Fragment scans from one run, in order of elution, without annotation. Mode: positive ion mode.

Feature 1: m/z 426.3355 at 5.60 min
mass 409.316 int 10000
mass 426.340 int 4297
mass 133.085 int 1375
mass 410.318 int 1161
mass 215.196 int 849
mass 177.106 int 551
mass 283.172 int 515

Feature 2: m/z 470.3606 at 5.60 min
mass 470.365 int 10000
mass 453.341 int 9473
mass 454.342 int 2939
mass 89.058 int 1461
mass 327.199 int 967
mass 455.345 int 765
mass 133.086 int 683
mass 171.173 int 683
mass 215.198 int 637
mass 221.136 int 543
mass 453.428 int 402
mass 310.693 int 386

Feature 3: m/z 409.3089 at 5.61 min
mass 409.310 int 10000
mass 133.082 int 7544
mass 283.177 int 6704
mass 89.060 int 3396
mass 177.110 int 2866
mass 259.228 int 2576
mass 190.968 int 2031
mass 178.123 int 1689
mass 265.158 int 1689
mass 391.289 int 1638
mass 95.077 int 1519
mass 403.184 int 1450
mass 323.147 int 1433
mass 85.099 int 1399
mass 215.188 int 1382
mass 221.047 int 1382
mass 388.166 int 1348
mass 407.246 int 1348
mass 361.167 int 1246
mass 389.192 int 1229
mass 358.298 int 1160
mass 367.163 int 1126

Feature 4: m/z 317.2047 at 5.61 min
mass 281.247 int 10000
mass 299.255 int 8491
mass 317.205 int 5776
mass 245.220 int 3948
mass 263.238 int 2396
mass 301.208 int 2341
mass 243.206 int 2189
mass 271.203 int 2091
mass 155.142 int 1938
mass 123.112 int 1925
mass 255.208 int 1897
mass 141.086 int 1829
mass 175.143 int 1759
mass 159.084 int 1746
mass 161.136 int 1746
mass 187.147 int 1746
mass 197.157 int 1552
mass 124.115 int 1537
mass 273.224 int 1537
mass 191.150 int 1427
mass 192.144 int 1427
mass 117.063 int 1399

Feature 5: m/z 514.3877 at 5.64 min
mass 514.389 int 10000
mass 89.056 int 4326
mass 497.358 int 4255
mass 258.272 int 4014
mass 210.125 int 3823
mass 256.979 int 3052
mass 295.176 int 2595
mass 388.686 int 2595
mass 133.089 int 2573
mass 349.191 int 2549
mass 191.126 int 2524
mass 459.153 int 2356
mass 357.173 int 2115
mass 240.236 int 1995
mass 417.285 int 1779
mass 447.185 int 1779
mass 221.142 int 1755
mass 477.287 int 1755
mass 197.133 int 1731
mass 178.114 int 1707
mass 337.235 int 1707
mass 249.052 int 1659

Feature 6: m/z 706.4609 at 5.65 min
mass 706.468 int 10000
mass 488.109 int 784
mass 704.417 int 757
mass 250.091 int 698
mass 366.304 int 639
mass 670.327 int 573
mass 366.267 int 566
mass 283.036 int 560
mass 312.198 int 533
mass 325.185 int 533
mass 466.990 int 494
mass 567.021 int 481
mass 667.006 int 481
mass 125.089 int 461
mass 682.986 int 454
mass 356.113 int 441
mass 367.239 int 415
mass 471.184 int 408
mass 500.324 int 402
mass 671.334 int 402
mass 306.151 int 369
mass 437.219 int 369

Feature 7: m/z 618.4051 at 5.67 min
mass 618.414 int 10000
mass 616.397 int 1285
mass 616.463 int 1122
mass 173.137 int 889
mass 177.116 int 837
mass 393.970 int 837
mass 607.949 int 776
mass 327.693 int 742
mass 87.040 int 734
mass 616.506 int 724
mass 298.140 int 656
mass 411.244 int 630
mass 413.271 int 630
mass 442.195 int 630
mass 243.939 int 604
mass 580.079 int 604
mass 584.821 int 561
mass 367.186 int 552
mass 577.235 int 552
mass 614.883 int 535
mass 505.287 int 526
mass 456.301 int 509

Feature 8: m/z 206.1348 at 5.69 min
mass 206.135 int 10000
mass 170.115 int 1548
mass 102.054 int 764
mass 165.016 int 699
mass 188.127 int 699

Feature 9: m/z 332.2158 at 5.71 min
mass 315.193 int 10000
mass 187.108 int 3721
mass 316.193 int 3413
mass 224.086 int 822
mass 188.115 int 815
mass 135.119 int 776
mass 213.128 int 763
mass 253.191 int 756
mass 291.120 int 657
mass 313.195 int 638
mass 185.115 int 631
mass 149.056 int 598
mass 296.242 int 585
mass 117.065 int 559
mass 173.135 int 559
mass 214.125 int 559
mass 271.194 int 559
mass 249.165 int 500
mass 269.200 int 493
mass 199.103 int 473
mass 289.210 int 473
mass 239.114 int 440

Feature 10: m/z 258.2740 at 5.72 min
mass 258.277 int 10000
mass 256.296 int 2456
mass 173.953 int 609
mass 109.097 int 564
mass 162.142 int 470
mass 240.286 int 432
mass 194.899 int 404
mass 159.111 int 332
mass 188.144 int 293
mass 256.216 int 288
mass 255.049 int 188
mass 236.000 int 133
mass 166.071 int 127
mass 164.089 int 111

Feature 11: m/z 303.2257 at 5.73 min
mass 303.228 int 10000
mass 212.234 int 3718
mass 257.222 int 2206
mass 201.165 int 1923
mass 91.052 int 1553
mass 193.122 int 1527
mass 149.128 int 1472
mass 258.227 int 1234
mass 187.146 int 1148
mass 301.210 int 1072
mass 123.116 int 1011
mass 173.130 int 951
mass 137.129 int 718
mass 147.116 int 703
mass 285.222 int 698
mass 125.129 int 637
mass 109.107 int 587
mass 121.097 int 556
mass 133.102 int 526
mass 151.108 int 491
mass 247.173 int 430
mass 175.104 int 420

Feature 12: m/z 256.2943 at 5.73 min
mass 113.090 int 10000
mass 237.207 int 10000
mass 109.100 int 6837
mass 240.065 int 6453
mass 188.123 int 6332
mass 122.111 int 6076
mass 149.128 int 5442

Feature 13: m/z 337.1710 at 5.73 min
mass 337.168 int 10000
mass 335.215 int 5845
mass 271.202 int 3149
mass 275.231 int 3052
mass 201.132 int 2856
mass 209.132 int 2793
mass 211.147 int 2727
mass 273.212 int 2727
mass 173.129 int 2629
mass 253.196 int 2435
mass 301.214 int 1688
mass 319.227 int 1493
mass 290.220 int 1364
mass 303.220 int 1234
mass 174.130 int 1006
mass 289.216 int 714
mass 301.077 int 584
mass 301.269 int 552

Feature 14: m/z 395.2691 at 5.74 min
mass 379.319 int 10000
mass 359.202 int 6235
mass 380.316 int 5945
mass 337.186 int 5000
mass 393.217 int 4928
mass 340.197 int 4857
mass 130.045 int 4710
mass 267.125 int 4710
mass 329.174 int 4567
mass 331.215 int 4277
mass 319.222 int 4059
mass 239.146 int 3624
mass 173.089 int 2973
mass 301.181 int 2683
mass 271.202 int 2393
mass 372.202 int 2174
mass 379.745 int 2029
mass 359.156 int 1015

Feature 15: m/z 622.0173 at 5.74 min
mass 229.917 int 10000
mass 540.011 int 7726
mass 331.951 int 5909
mass 311.958 int 5652
mass 244.168 int 5147
mass 353.950 int 4895
mass 397.237 int 4795
mass 507.242 int 4543
mass 337.231 int 4241
mass 170.084 int 4189
mass 340.213 int 4189
mass 351.202 int 4189
mass 315.185 int 4139
mass 245.934 int 4089
mass 343.170 int 4039
mass 393.139 int 4039
mass 298.207 int 3989
mass 420.733 int 3989
mass 212.976 int 3837
mass 254.924 int 3837
mass 620.473 int 3787
mass 168.109 int 3735

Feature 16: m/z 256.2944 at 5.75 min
mass 256.297 int 10000
mass 111.114 int 557
mass 237.216 int 505
mass 201.162 int 322
mass 219.206 int 282
mass 111.078 int 256
mass 195.172 int 249
mass 240.275 int 249
mass 139.109 int 242
mass 103.072 int 234
mass 149.124 int 212
mass 141.077 int 198
mass 112.118 int 190

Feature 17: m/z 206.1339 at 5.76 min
mass 206.135 int 10000
mass 188.124 int 3286
mass 76.075 int 1958
mass 164.981 int 1888
mass 170.113 int 1842
mass 102.061 int 1049
mass 189.992 int 956

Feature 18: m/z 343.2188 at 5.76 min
mass 343.222 int 10000
mass 341.205 int 2700
mass 191.969 int 1406
mass 303.258 int 1071
mass 319.239 int 1054
mass 233.071 int 1006
mass 144.062 int 911
mass 325.203 int 911
mass 235.116 int 799
mass 322.920 int 751

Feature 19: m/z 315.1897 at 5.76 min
mass 315.194 int 10000
mass 187.110 int 5850
mass 271.203 int 2869
mass 299.194 int 2595
mass 313.238 int 2084
mass 149.090 int 1827
mass 109.099 int 1571
mass 156.083 int 1554
mass 135.073 int 1362
mass 115.075 int 1346
mass 243.204 int 1234
mass 173.129 int 1186
mass 197.129 int 1186
mass 272.130 int 1186
mass 133.099 int 1106
mass 149.053 int 1089
mass 260.138 int 1042
mass 239.183 int 994
mass 191.074 int 945
mass 269.154 int 945
mass 210.130 int 914
mass 227.038 int 914

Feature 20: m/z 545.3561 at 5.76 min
mass 228.117 int 10000
mass 545.362 int 9097
mass 87.040 int 2832
mass 177.114 int 2542
mass 516.311 int 2372
mass 405.205 int 2083
mass 89.064 int 2031
mass 239.091 int 1604
mass 133.087 int 1570
mass 205.138 int 1553
mass 90.974 int 1467
mass 226.102 int 1382
mass 199.106 int 1279
mass 179.066 int 1262
mass 375.183 int 1262
mass 489.247 int 1229
mass 543.363 int 1229
mass 452.716 int 1194
mass 520.290 int 1194
mass 229.129 int 1177
mass 146.124 int 1109
mass 503.199 int 1092

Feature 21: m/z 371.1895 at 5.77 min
mass 371.192 int 10000
mass 335.216 int 5210
mass 183.171 int 2771
mass 161.128 int 2659
mass 223.003 int 2438
mass 295.911 int 2355
mass 141.122 int 1855
mass 215.184 int 1855
mass 313.110 int 1829
mass 369.167 int 1606
mass 281.005 int 1440
mass 336.293 int 1412
mass 309.200 int 416

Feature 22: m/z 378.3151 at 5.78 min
mass 145.121 int 10000
mass 361.285 int 3628
mass 339.193 int 3359
mass 378.319 int 2703
mass 146.126 int 1733
mass 346.200 int 1519
mass 293.205 int 1492
mass 376.238 int 1478
mass 289.239 int 1290
mass 347.185 int 1210
mass 359.257 int 1035
mass 332.187 int 1022
mass 256.181 int 968
mass 181.115 int 927
mass 360.133 int 739
mass 131.070 int 672
mass 345.176 int 645
mass 335.998 int 618
mass 362.178 int 430

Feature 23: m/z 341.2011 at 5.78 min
mass 339.191 int 10000
mass 341.205 int 6792
mass 259.242 int 1170
mass 339.243 int 931
mass 251.198 int 830
mass 275.075 int 616
mass 166.089 int 591
mass 204.095 int 415

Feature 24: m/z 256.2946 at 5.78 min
mass 97.062 int 10000
mass 162.134 int 10000
mass 236.936 int 9316
mass 237.223 int 9090
mass 240.263 int 9090
mass 248.012 int 7951
mass 227.178 int 7041
mass 149.131 int 5338
mass 140.896 int 4545
mass 221.149 int 4545

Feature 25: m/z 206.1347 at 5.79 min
mass 206.136 int 10000
mass 170.113 int 2435
mass 142.124 int 938
mass 95.043 int 724
mass 143.994 int 454
mass 89.863 int 242
mass 90.087 int 184

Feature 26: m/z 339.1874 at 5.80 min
mass 339.191 int 10000
mass 131.114 int 906
mass 260.053 int 882
mass 296.203 int 826
mass 260.126 int 778
mass 181.122 int 690
mass 198.961 int 569
mass 323.200 int 561
mass 303.233 int 537
mass 337.170 int 529
mass 297.195 int 513
mass 322.266 int 465
mass 274.227 int 449
mass 302.051 int 393
mass 220.889 int 385
mass 119.081 int 377
mass 320.049 int 184

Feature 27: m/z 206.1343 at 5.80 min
mass 206.138 int 10000
mass 102.058 int 1461
mass 123.085 int 1301
mass 170.113 int 1155
mass 188.126 int 837
mass 143.990 int 452
mass 189.125 int 319

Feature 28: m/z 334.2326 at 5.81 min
mass 315.196 int 10000
mass 317.212 int 7611
mass 201.077 int 7243
mass 331.739 int 7166
mass 111.070 int 6868
mass 157.980 int 6720
mass 303.040 int 6720
mass 299.194 int 6571
mass 253.178 int 6494
mass 257.915 int 6197
mass 287.184 int 6197
mass 271.204 int 5746
mass 137.136 int 5597
mass 332.336 int 5374
mass 180.108 int 5300
mass 269.193 int 5151
mass 223.064 int 5077
mass 316.196 int 5000
mass 152.065 int 4851
mass 209.125 int 4851
mass 227.172 int 4777
mass 334.232 int 4254

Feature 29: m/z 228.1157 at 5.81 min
mass 228.118 int 10000
mass 188.829 int 2062
mass 123.079 int 2004
mass 175.113 int 1869
mass 149.916 int 1021
mass 145.948 int 963
mass 189.995 int 790
mass 186.954 int 771
mass 222.960 int 405

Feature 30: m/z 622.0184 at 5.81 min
mass 620.414 int 10000
mass 619.358 int 7440
mass 355.188 int 6721
mass 455.998 int 6387
mass 540.004 int 6166
mass 133.080 int 6110
mass 265.118 int 5665
mass 267.228 int 5608
mass 177.095 int 5498
mass 331.963 int 5388
mass 468.276 int 5331
mass 131.002 int 4886
mass 274.922 int 4833
mass 581.374 int 4776
mass 603.056 int 4499
mass 209.135 int 4442
mass 415.217 int 4388
mass 411.996 int 4221
mass 212.233 int 4111
mass 389.175 int 4111
mass 619.430 int 4054
mass 237.072 int 4001

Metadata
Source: Homo sapiens
Acquired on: maXis
Preparation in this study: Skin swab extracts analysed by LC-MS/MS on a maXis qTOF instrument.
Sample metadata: material: skin swab extract
Project: skin swabs
